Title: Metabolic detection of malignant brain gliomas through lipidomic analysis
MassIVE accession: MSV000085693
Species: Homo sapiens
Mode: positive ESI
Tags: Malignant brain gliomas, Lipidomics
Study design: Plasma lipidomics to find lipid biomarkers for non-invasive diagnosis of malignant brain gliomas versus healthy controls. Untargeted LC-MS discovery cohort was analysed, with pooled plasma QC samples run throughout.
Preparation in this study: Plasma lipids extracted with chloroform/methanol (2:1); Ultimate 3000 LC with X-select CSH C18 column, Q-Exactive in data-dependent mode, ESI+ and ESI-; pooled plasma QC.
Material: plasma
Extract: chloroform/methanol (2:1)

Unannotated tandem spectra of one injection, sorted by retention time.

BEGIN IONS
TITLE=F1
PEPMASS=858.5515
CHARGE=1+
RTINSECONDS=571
60.0816 3
86.0969 20
124.9999 10
146.9816 4
184.0732 100
858.5592 12
END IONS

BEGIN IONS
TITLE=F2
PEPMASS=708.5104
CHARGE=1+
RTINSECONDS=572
57.0707 6
59.0611 4
88.1125 4
110.1049 3
184.0735 6
256.2644 4
302.2385 4
327.0785 35
383.1399 63
439.2026 54
440.2066 6
460.4935 3
495.2657 94
496.2661 14
551.3289 43
552.3268 5
607.3899 32
608.3971 4
663.4532 100
664.4537 28
708.5068 15
END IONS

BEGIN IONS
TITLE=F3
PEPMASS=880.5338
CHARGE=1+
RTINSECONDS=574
71.0738 6
81.0707 3
86.0970 43
95.0856 4
125.0002 12
146.9817 53
184.0733 100
185.0769 3
625.5148 18
626.5222 5
821.4592 10
880.5330 55
END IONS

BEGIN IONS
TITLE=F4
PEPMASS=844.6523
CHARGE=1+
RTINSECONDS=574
86.0970 16
124.9997 7
184.0732 100
385.2735 3
786.5987 19
787.6019 7
END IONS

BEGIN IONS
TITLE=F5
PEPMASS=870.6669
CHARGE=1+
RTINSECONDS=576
86.0970 15
125.0000 8
184.0733 100
812.6154 22
813.6184 7
END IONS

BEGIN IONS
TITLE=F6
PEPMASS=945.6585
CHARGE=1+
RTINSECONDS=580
86.0969 18
124.9999 11
184.0732 100
185.0764 4
945.6584 10
END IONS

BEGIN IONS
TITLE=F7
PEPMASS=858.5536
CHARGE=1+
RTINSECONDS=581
60.0815 4
86.0970 22
124.9999 10
184.0733 100
185.0767 3
858.5518 13
END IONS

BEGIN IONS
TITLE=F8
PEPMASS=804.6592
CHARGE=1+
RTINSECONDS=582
59.0610 3
86.0970 15
124.9998 9
184.0732 100
185.0767 6
746.6031 19
747.6094 7
END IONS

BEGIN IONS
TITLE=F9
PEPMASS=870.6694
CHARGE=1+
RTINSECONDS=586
86.0970 16
125.0000 8
184.0733 100
185.0773 3
812.6155 19
813.6246 6
END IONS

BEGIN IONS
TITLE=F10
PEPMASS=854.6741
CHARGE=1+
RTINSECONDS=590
60.0815 4
86.0969 20
125.0000 10
184.0732 100
796.6205 18
797.6245 5
END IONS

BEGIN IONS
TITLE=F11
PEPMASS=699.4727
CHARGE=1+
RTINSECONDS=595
59.0611 64
79.0893 6
178.0496 7
288.1006 7
339.1965 7
373.3815 8
635.9079 9
663.4946 10
699.4701 100
END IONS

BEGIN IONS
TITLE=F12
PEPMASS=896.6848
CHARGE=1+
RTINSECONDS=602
86.0969 16
124.9998 10
184.0732 100
185.0767 3
838.6321 25
839.6348 8
END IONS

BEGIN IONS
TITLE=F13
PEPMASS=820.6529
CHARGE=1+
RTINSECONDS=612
60.0815 3
86.0970 15
125.0000 8
184.0733 100
762.6002 17
763.6054 6
END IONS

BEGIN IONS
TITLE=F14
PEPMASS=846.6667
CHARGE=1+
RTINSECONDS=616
60.0815 3
86.0969 16
124.9998 9
184.0731 100
788.6149 18
789.6183 5
END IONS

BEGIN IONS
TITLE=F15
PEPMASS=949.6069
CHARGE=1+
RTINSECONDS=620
86.0970 17
125.0000 11
184.0733 100
949.5954 7
END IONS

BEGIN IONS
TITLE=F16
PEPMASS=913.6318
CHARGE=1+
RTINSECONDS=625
86.0970 15
124.9999 10
184.0733 100
185.0768 3
913.6297 4
END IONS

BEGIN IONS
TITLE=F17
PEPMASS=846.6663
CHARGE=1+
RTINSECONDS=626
60.0816 3
86.0970 15
125.0000 7
184.0733 100
788.6157 19
789.6191 5
END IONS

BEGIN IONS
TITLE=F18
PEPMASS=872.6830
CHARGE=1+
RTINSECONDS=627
86.0970 16
125.0000 9
184.0733 100
185.0769 4
814.6317 15
815.6348 5
END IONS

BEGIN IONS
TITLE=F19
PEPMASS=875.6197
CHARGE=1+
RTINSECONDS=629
86.0970 23
124.9999 11
146.9817 7
184.0733 100
185.0770 12
186.0779 4
624.5685 13
748.5560 3
807.6332 16
808.6414 7
816.6421 7
817.6333 3
END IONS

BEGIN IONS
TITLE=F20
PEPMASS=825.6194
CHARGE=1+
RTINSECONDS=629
60.0816 3
86.0970 17
124.9999 11
184.0732 100
185.0766 3
825.6300 5
END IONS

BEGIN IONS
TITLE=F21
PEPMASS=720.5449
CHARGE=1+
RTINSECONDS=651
59.0612 100
60.0451 4
95.0859 3
330.2194 10
362.2451 4
652.5436 11
653.5553 3
684.5682 5
720.5458 13
END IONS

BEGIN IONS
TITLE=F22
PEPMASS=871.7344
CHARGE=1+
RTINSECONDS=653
86.0970 13
124.9999 8
184.0732 100
813.6835 12
814.6868 4
END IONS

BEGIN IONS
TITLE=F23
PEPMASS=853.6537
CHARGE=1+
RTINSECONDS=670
60.0816 4
86.0970 20
104.1074 5
125.0000 11
184.0732 100
185.0769 4
835.6440 11
END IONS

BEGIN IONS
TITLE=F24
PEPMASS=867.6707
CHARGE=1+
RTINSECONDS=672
86.0969 16
124.9999 10
184.0732 100
867.6682 4
END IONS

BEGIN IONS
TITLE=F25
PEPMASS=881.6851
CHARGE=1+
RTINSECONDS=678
86.0969 17
124.9999 10
184.0732 100
185.0768 4
881.6921 5
END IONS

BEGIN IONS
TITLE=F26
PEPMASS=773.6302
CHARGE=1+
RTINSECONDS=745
59.0612 100
69.0705 3
81.0706 5
95.0860 5
159.1168 4
367.3357 12
368.3389 5
399.3618 12
400.3665 4
403.3122 4
END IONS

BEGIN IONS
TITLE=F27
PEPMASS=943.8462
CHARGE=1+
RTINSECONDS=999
88.1126 100
90.9772 12
158.9641 4
184.0733 3
226.9511 10
358.2573 3
468.5003 3
763.5745 3
851.9443 3
907.7180 4
908.7343 3
END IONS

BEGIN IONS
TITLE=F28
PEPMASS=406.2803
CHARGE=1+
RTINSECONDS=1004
56.8957 6
59.0612 56
90.9770 7
104.9925 9
120.8565 6
129.0187 44
135.0030 100
153.9860 7
185.0808 29
259.1539 26
288.2044 7
347.6665 9
END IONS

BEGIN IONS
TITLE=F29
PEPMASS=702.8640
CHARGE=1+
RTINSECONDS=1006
90.9772 93
158.9640 64
226.9513 100
294.9397 5
362.9254 34
430.9141 30
END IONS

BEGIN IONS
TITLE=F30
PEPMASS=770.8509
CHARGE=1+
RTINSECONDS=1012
59.0612 3
74.0966 4
90.9771 86
104.9922 5
128.9538 4
158.9641 60
164.9578 4
226.9513 100
362.9261 26
430.9143 32
498.9038 6
737.4011 5
END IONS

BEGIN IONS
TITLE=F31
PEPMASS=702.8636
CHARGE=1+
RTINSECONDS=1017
90.9772 97
91.9293 9
143.0986 3
158.9642 80
176.1378 4
192.9343 3
226.9512 100
250.2294 3
294.9407 4
362.9276 45
404.1606 4
430.9147 31
611.8826 4
671.1844 4
END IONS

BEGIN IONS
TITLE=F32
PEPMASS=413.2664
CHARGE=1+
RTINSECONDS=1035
51.0591 4
59.0611 12
74.0973 11
80.9483 4
82.9453 6
88.1125 8
90.9769 7
165.8559 5
172.9855 4
184.0740 5
184.9609 5
249.8060 5
253.9907 5
364.4452 6
368.0002 5
408.1908 6
413.2671 100
END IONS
